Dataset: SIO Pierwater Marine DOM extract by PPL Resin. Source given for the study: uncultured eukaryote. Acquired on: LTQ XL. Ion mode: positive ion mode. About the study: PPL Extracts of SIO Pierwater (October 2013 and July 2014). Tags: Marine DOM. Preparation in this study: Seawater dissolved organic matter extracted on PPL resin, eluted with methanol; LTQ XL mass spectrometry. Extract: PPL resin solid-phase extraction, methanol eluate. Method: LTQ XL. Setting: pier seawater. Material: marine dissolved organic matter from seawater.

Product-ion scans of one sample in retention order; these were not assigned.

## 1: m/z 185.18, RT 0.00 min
153.077 (100%) 167.124 (58%) 156.991 (39%) 125.053 (24%)
135.079 (16%) 170.189 (14%) 143.125 (13%) 111.021 (11%)
149.155 (6%) 107.106 (5%) 155.050 (4%) 139.128 (4%)

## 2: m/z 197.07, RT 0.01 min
179.079 (100%) 165.111 (74%) 137.007 (31%) 169.028 (26%)
135.132 (20%) 139.030 (20%) 123.044 (17%) 164.134 (16%)
151.118 (13%) 155.121 (12%) 180.083 (9%) 161.082 (9%)
118.957 (7%) 182.104 (6%)

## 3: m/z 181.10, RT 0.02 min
163.028 (100%) 149.060 (72%) 120.998 (45%) 139.105 (43%)
153.127 (42%) 135.084 (30%) 125.026 (16%) 166.074 (14%)
106.990 (12%) 122.961 (11%) 164.000 (10%) 137.054 (9%)
93.005 (6%) 145.147 (5%)

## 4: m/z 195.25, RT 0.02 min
177.050 (100%) 163.032 (84%) 135.035 (55%) 153.142 (45%)
167.090 (42%) 149.035 (19%) 180.180 (12%) 121.060 (12%)
151.040 (12%) 139.144 (12%) 136.857 (11%) 107.098 (10%)
125.060 (9%) 178.176 (9%)

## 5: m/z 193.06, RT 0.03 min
175.148 (100%) 161.011 (81%) 119.013 (71%) 165.080 (56%)
132.974 (47%) 151.076 (39%) 148.996 (35%) 137.107 (28%)
147.109 (16%) 120.035 (13%) 176.038 (12%) 178.064 (12%)
176.900 (11%) 123.069 (10%)

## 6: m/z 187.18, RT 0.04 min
159.070 (100%) 155.101 (66%) 169.065 (41%) 145.179 (27%)
126.974 (18%) 172.172 (15%) 131.161 (13%) 143.052 (9%)
117.008 (6%) 141.118 (6%) 105.009 (6%) 157.103 (5%)
103.090 (5%) 173.138 (4%)

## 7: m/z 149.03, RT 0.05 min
121.062 (100%) 107.035 (31%) 131.021 (31%) 93.062 (28%)
105.050 (16%) 118.944 (6%) 133.942 (6%) 80.989 (5%)

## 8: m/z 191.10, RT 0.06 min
173.002 (100%) 146.926 (55%) 163.132 (44%) 149.054 (27%)
159.025 (23%) 131.095 (22%) 135.112 (15%) 145.115 (14%)
176.187 (7%) 161.054 (6%) 119.114 (5%) 111.028 (5%)
121.110 (4%)

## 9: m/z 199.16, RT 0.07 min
171.075 (100%) 167.157 (49%) 181.181 (39%) 156.970 (31%)
184.169 (31%) 153.086 (18%) 170.123 (14%) 139.086 (12%)
143.111 (10%) 172.154 (9%) 169.144 (9%) 125.100 (6%)
135.109 (6%) 182.143 (6%)

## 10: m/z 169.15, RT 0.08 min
140.997 (100%) 109.008 (95%) 137.068 (75%) 151.116 (44%)
112.934 (27%) 127.065 (20%) 154.148 (16%) 111.149 (11%)
81.071 (11%) 132.971 (11%) 152.171 (10%) 122.971 (10%)
131.020 (9%) 160.168 (6%)

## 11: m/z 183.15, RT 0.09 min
151.004 (100%) 165.133 (71%) 123.101 (51%) 155.156 (47%)
141.061 (20%) 137.110 (15%) 108.993 (13%) 124.920 (10%)
127.125 (9%) 168.151 (7%) 152.157 (5%) 95.100 (5%)
166.173 (5%) 86.981 (5%)

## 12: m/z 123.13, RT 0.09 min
95.002 (100%) 80.965 (63%) 67.033 (11%) 57.073 (8%)
105.051 (7%) 108.002 (5%)

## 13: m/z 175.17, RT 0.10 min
147.052 (100%) 157.032 (47%) 133.168 (43%) 118.971 (36%)
145.177 (12%) 159.088 (8%) 131.017 (7%) 160.148 (7%)
142.930 (7%) 105.039 (6%) 115.144 (4%)

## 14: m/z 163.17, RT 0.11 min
135.051 (100%) 145.029 (39%) 121.105 (35%) 133.017 (24%)
107.104 (19%) 105.030 (18%) 131.083 (16%) 91.082 (7%)
117.032 (6%) 146.169 (5%) 119.044 (5%) 148.098 (5%)
81.031 (4%)

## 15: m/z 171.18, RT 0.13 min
143.016 (100%) 139.018 (50%) 156.012 (45%) 153.075 (19%)
129.110 (12%) 110.979 (11%) 154.186 (7%) 154.905 (4%)

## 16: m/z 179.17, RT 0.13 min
161.150 (100%) 151.008 (96%) 137.059 (69%) 147.083 (61%)
118.988 (46%) 123.128 (27%) 133.083 (22%) 135.150 (21%)
121.124 (18%) 164.120 (15%) 107.061 (14%) 109.094 (11%)
105.078 (9%) 143.044 (8%)

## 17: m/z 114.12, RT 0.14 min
96.102 (100%) 79.023 (58%) 97.083 (34%) 72.084 (18%)
68.066 (14%) 84.110 (10%) 69.939 (8%) 71.053 (7%)
85.965 (5%) 82.008 (4%)

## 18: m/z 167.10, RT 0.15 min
139.117 (100%) 135.088 (39%) 149.141 (38%) 121.075 (35%)
125.119 (34%) 107.016 (28%) 123.125 (14%) 111.051 (10%)
137.077 (9%) 109.107 (7%) 95.043 (5%) 97.083 (4%)
131.052 (4%)

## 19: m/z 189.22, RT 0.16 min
161.065 (100%) 171.089 (78%) 147.048 (44%) 157.060 (36%)
143.139 (28%) 133.150 (25%) 174.172 (18%) 145.060 (18%)
129.070 (17%) 172.160 (14%) 119.067 (9%) 159.073 (7%)
156.043 (7%) 121.068 (7%)

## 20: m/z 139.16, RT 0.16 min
121.113 (100%) 111.087 (89%) 97.056 (26%) 95.036 (25%)
93.036 (24%) 107.116 (21%) 81.075 (14%) 83.010 (9%)
69.041 (9%) 79.076 (8%)

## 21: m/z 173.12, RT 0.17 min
145.003 (100%) 131.077 (30%) 141.046 (9%) 156.162 (7%)
113.018 (5%)

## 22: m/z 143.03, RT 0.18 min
110.977 (100%) 115.012 (15%) 124.946 (13%) 82.991 (10%)
97.078 (8%) 101.055 (5%)

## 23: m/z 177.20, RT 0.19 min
149.079 (100%) 159.153 (53%) 135.013 (34%) 121.005 (15%)
162.095 (11%) 117.135 (10%) 147.093 (10%) 145.070 (10%)
131.098 (9%) 160.180 (8%) 133.131 (6%) 150.151 (5%)
146.130 (5%)

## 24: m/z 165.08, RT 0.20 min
136.994 (100%) 147.073 (38%) 123.102 (33%) 109.089 (19%)
133.060 (12%) 104.991 (10%) 107.146 (8%) 118.971 (7%)
121.106 (6%) 94.988 (6%)

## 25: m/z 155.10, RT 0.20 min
123.057 (100%) 137.101 (87%) 127.118 (75%) 109.132 (36%)
95.091 (32%) 113.080 (17%) 124.989 (12%) 73.029 (11%)
118.977 (9%) 97.014 (8%) 85.081 (6%) 141.077 (5%)

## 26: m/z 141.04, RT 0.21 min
108.997 (100%) 123.048 (79%) 113.017 (50%) 80.975 (29%)
95.076 (28%) 99.087 (22%) 97.029 (14%) 85.062 (9%)
111.101 (5%)

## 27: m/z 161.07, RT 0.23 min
133.058 (100%) 142.897 (28%) 119.100 (23%) 105.110 (15%)
128.131 (8%) 124.980 (8%) 146.126 (8%) 144.138 (7%)
152.088 (6%) 131.060 (6%) 115.067 (5%) 129.140 (5%)

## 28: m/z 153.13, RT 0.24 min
125.038 (100%) 135.093 (40%) 111.053 (35%) 92.964 (24%)
121.069 (18%) 107.034 (12%) 123.066 (7%) 97.130 (6%)
95.058 (5%) 78.998 (5%)

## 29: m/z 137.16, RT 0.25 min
109.027 (100%) 95.015 (54%) 118.968 (27%) 80.947 (26%)
92.956 (12%) 91.018 (7%) 107.002 (5%) 104.997 (5%)

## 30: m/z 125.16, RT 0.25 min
97.004 (100%) 107.036 (76%) 83.102 (17%) 93.016 (13%)
81.012 (12%) 79.077 (9%) 67.019 (7%) 68.985 (7%)
